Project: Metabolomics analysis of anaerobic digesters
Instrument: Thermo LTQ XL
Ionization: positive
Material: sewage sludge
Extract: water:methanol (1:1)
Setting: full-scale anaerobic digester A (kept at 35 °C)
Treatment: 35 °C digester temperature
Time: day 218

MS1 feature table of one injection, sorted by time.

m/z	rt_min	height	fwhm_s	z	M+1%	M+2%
165.109	6.29	3.9e4	24	-	-	-
302.305	6.29	2.6e4	71	-	-	-
433.283	6.29	1.2e4	34	-	-	-
99.055	6.29	8.8e3	25	-	-	-
228.092	6.29	8.7e3	20	-	-	-
124.086	6.30	2.2e4	39	-	-	-
307.062	6.30	9.7e3	8	-	-	-
74.096	6.32	1.1e5	97	-	-	-
69.044	6.33	2.0e5	14	-	-	-
111.066	6.33	2.7e4	20	-	-	-
113.047	6.33	1.0e4	21	-	-	-
432.280	6.35	5.0e4	23	-	-	-
453.209	6.35	1.6e4	5	-	-	-
112.895	6.35	1.6e4	20	-	-	-
166.097	6.35	1.0e4	7	-	-	-
344.167	6.35	1.0e4	24	-	-	-
123.092	6.36	2.7e4	12	-	-	-
112.053	6.36	1.6e4	20	-	-	-
64.015	6.38	3.8e5	13	-	-	-
105.042	6.38	1.5e4	6	-	-	-
372.347	6.38	1.2e4	28	-	-	-
88.075	6.39	3.2e5	6	-	-	-
325.073	6.39	1.8e4	9	-	-	-
165.109	6.42	5.2e4	8	-	-	-
379.147	6.42	1.8e4	13	-	-	-
286.107	6.42	1.4e4	13	-	-	-
138.091	6.42	8.3e3	20	-	-	-
339.141	6.44	1.1e5	17	-	-	-
120.966	6.44	2.9e4	19	-	-	-
266.053	6.45	3.6e4	30	-	-	-
250.079	6.45	1.4e4	29	-	-	-
340.144	6.48	1.7e4	15	-	-	-
101.071	6.50	5.7e4	42	-	-	-
88.075	6.51	2.6e5	24	-	-	-
60.044	6.51	2.4e5	5	-	-	-
254.175	6.51	2.5e4	16	-	-	-
113.071	6.51	1.6e4	13	-	-	-
113.047	6.51	8.5e3	20	-	-	-
469.203	6.53	1.2e4	25	-	-	-
112.895	6.53	1.2e4	18	-	-	-
165.109	6.54	5.1e4	12	1	8	-
286.150	6.54	4.4e4	15	-	-	-
430.264	6.54	1.4e4	39	-	-	-
269.101	6.54	1.2e4	7	-	-	-
104.992	6.56	3.1e4	11	-	-	-
124.087	6.56	1.6e4	15	-	-	-
136.940	6.56	1.3e4	26	-	-	-
130.159	6.59	1.5e5	30	-	-	-
495.194	6.60	5.2e4	28	-	-	-
379.148	6.60	1.2e4	13	-	-	-
453.324	6.60	8.5e3	15	-	-	-
471.183	6.62	3.7e4	19	1	23	-
448.274	6.62	1.6e4	17	-	-	-
164.113	6.64	1.8e4	6	-	-	-
365.178	6.64	1.2e4	22	-	-	-
146.093	6.64	9.9e3	57	-	-	-
419.276	6.65	8.3e3	18	-	-	-
475.340	6.67	3.3e4	14	-	-	-
475.312	6.67	3.1e4	7	-	-	-
307.063	6.67	1.7e4	17	-	-	-
158.153	6.67	1.1e4	10	-	-	-
286.107	6.67	9.7e3	8	-	-	-
269.100	6.67	9.0e3	7	-	-	-
114.091	6.68	1.7e4	6	-	-	-
308.058	6.68	1.5e4	24	-	-	-
496.197	6.68	1.1e4	27	-	-	-
511.395	6.70	1.4e5	16	-	-	-
535.200	6.70	2.2e4	9	-	-	-
83.060	6.70	1.9e4	21	-	-	-
526.431	6.70	1.5e4	19	-	-	-
190.012	6.70	1.4e4	16	-	-	-
245.096	6.70	8.7e3	30	-	-	-
60.044	6.71	2.8e5	5	-	-	-
481.261	6.71	8.5e3	13	-	-	-
475.307	6.73	2.2e4	11	-	-	-
381.152	6.73	1.5e4	20	-	-	-
475.358	6.73	1.1e4	8	-	-	-
475.299	6.73	9.8e3	10	-	-	-
498.400	6.73	9.6e3	10	-	-	-
476.306	6.74	6.0e4	25	1	26	-
290.085	6.74	4.8e4	23	-	-	-
360.223	6.74	2.4e4	26	-	-	-
474.290	6.74	1.8e4	19	-	-	-
453.326	6.74	9.2e3	17	-	-	-
459.351	6.74	9.2e3	31	-	-	-
104.992	6.75	2.2e4	5	-	-	-
511.188	6.75	1.4e4	14	-	-	-
432.280	6.75	8.4e3	26	-	-	-
306.060	6.77	2.1e5	15	-	-	-
153.053	6.77	1.4e4	13	-	-	-
370.295	6.77	1.1e4	50	-	-	-
165.109	6.79	6.1e4	6	-	-	-
512.399	6.79	3.8e4	16	-	-	-
475.311	6.79	2.7e4	5	-	-	-
326.157	6.79	2.4e4	19	-	-	-
497.235	6.79	2.0e4	16	-	-	-
363.141	6.79	1.8e4	13	-	-	-
282.048	6.79	1.2e4	20	-	-	-
326.377	6.79	1.1e4	7	-	-	-
183.062	6.80	1.1e4	7	-	-	-
269.101	6.80	8.6e3	6	-	-	-
105.042	6.80	8.3e3	8	-	-	-
414.322	6.80	8.2e3	9	-	-	-
487.177	6.83	1.0e4	13	-	-	-
326.378	6.83	1.0e4	7	-	-	-
302.268	6.83	9.5e3	8	-	-	-
244.092	6.85	1.1e5	20	-	-	-
307.063	6.85	1.1e4	9	-	-	-
170.128	6.85	9.0e3	12	-	-	-
165.109	6.86	7.9e4	6	-	-	-
111.066	6.86	2.9e4	28	-	-	-
406.202	6.88	1.8e5	21	1	23	-
342.212	6.88	4.1e4	27	-	-	-
176.139	6.88	1.7e4	28	-	-	-
266.074	6.88	8.8e3	7	-	-	-
223.075	6.88	8.5e3	17	-	-	-
113.071	6.89	8.7e3	11	-	-	-
127.086	6.89	8.3e3	8	-	-	-
274.266	6.91	6.0e4	7	-	-	-
118.086	6.91	4.4e4	29	-	-	-
274.238	6.91	1.8e4	16	-	-	-
274.294	6.91	1.2e4	14	-	-	-
274.263	6.92	2.4e4	7	-	-	-
419.277	6.94	8.2e3	12	-	-	-
130.159	6.95	1.8e5	19	-	-	-
165.109	6.95	8.1e4	4	1	8	-
300.289	6.95	3.0e4	6	-	-	-
325.072	6.95	1.3e4	24	-	-	-
60.044	6.97	2.5e5	5	-	-	-
274.258	6.97	2.3e4	15	-	-	-
276.277	6.97	1.2e4	5	-	-	-
101.071	6.98	1.9e5	16	-	-	-
274.238	6.98	1.6e4	14	-	-	-
274.249	6.98	1.4e4	9	-	-	-
60.044	7.00	2.4e5	8	-	-	-
521.335	7.00	1.2e4	23	-	-	-
304.299	7.00	9.1e3	14	-	-	-
274.267	7.01	8.5e4	8	1	32	-
274.281	7.01	8.2e4	14	-	-	-
164.106	7.01	3.6e4	5	-	-	-
272.258	7.03	6.3e4	7	1	17	43
330.311	7.03	1.5e4	10	-	-	-
306.080	7.03	1.4e4	15	-	-	-
520.331	7.04	6.5e4	23	-	-	-
114.091	7.04	2.0e4	24	-	-	-
541.261	7.04	1.8e4	8	-	-	-
527.384	7.04	1.8e4	9	2	78	-
356.352	7.04	1.8e4	27	1	39	-
146.093	7.04	1.3e4	11	-	-	-
556.408	7.04	9.0e3	7	-	-	-
124.095	7.04	8.6e3	27	-	-	-
242.284	7.06	3.2e5	14	1	12	-
284.098	7.07	1.7e5	16	1	10	-
258.242	7.07	4.6e4	9	-	-	-
585.425	7.07	1.7e4	8	2	79	-
614.446	7.07	1.1e4	11	2	93	-
369.428	7.07	1.0e4	5	-	-	-
498.363	7.07	1.0e4	11	-	-	-
260.258	7.07	8.2e3	14	-	-	-
274.288	7.09	2.3e4	16	-	-	-
328.321	7.09	2.2e4	25	-	-	-
372.347	7.09	2.2e4	15	-	-	-
212.086	7.09	1.0e4	25	-	-	-
525.287	7.09	9.0e3	21	-	-	-
322.055	7.10	4.1e4	17	-	-	-
368.424	7.10	2.4e4	9	-	-	-
556.405	7.10	1.6e4	10	2	92	-
83.060	7.10	1.2e4	30	-	-	-
313.154	7.12	1.5e4	13	-	-	-
170.128	7.12	9.9e3	10	-	-	-
536.326	7.13	1.5e4	25	-	-	-
318.300	7.15	3.5e5	12	1	15	-
246.242	7.15	8.1e4	13	1	17	-
344.167	7.15	3.7e4	9	-	-	-
358.368	7.15	3.0e4	30	-	-	-
260.222	7.15	1.3e4	17	-	-	-
390.357	7.16	3.6e4	19	1	20	-
370.331	7.16	2.1e4	16	-	-	-
88.075	7.18	1.7e5	33	-	-	-
330.336	7.18	4.3e4	19	1	24	-
262.201	7.18	1.6e4	9	-	-	-
303.308	7.18	1.4e4	22	-	-	-
124.087	7.18	9.4e3	10	-	-	-
101.071	7.19	3.6e5	6	-	-	-
112.050	7.19	2.5e4	6	-	-	-
518.316	7.19	1.8e4	17	-	-	-
344.315	7.19	1.7e4	6	-	-	-
609.175	7.19	1.0e4	12	-	-	-
225.134	7.19	1.0e4	9	-	-	-
113.071	7.19	9.8e3	17	-	-	-
136.940	7.19	9.0e3	25	-	-	-
371.334	7.21	8.7e3	9	-	-	-
302.305	7.22	5.7e4	22	-	-	-
362.326	7.22	2.1e4	11	-	-	-
164.117	7.22	1.4e4	5	-	-	-
288.117	7.22	1.4e4	26	-	-	-
130.159	7.24	3.2e5	15	-	-	-
165.109	7.24	1.7e5	23	-	-	-
123.091	7.24	1.5e5	25	-	-	-
286.108	7.24	1.6e4	6	-	-	-
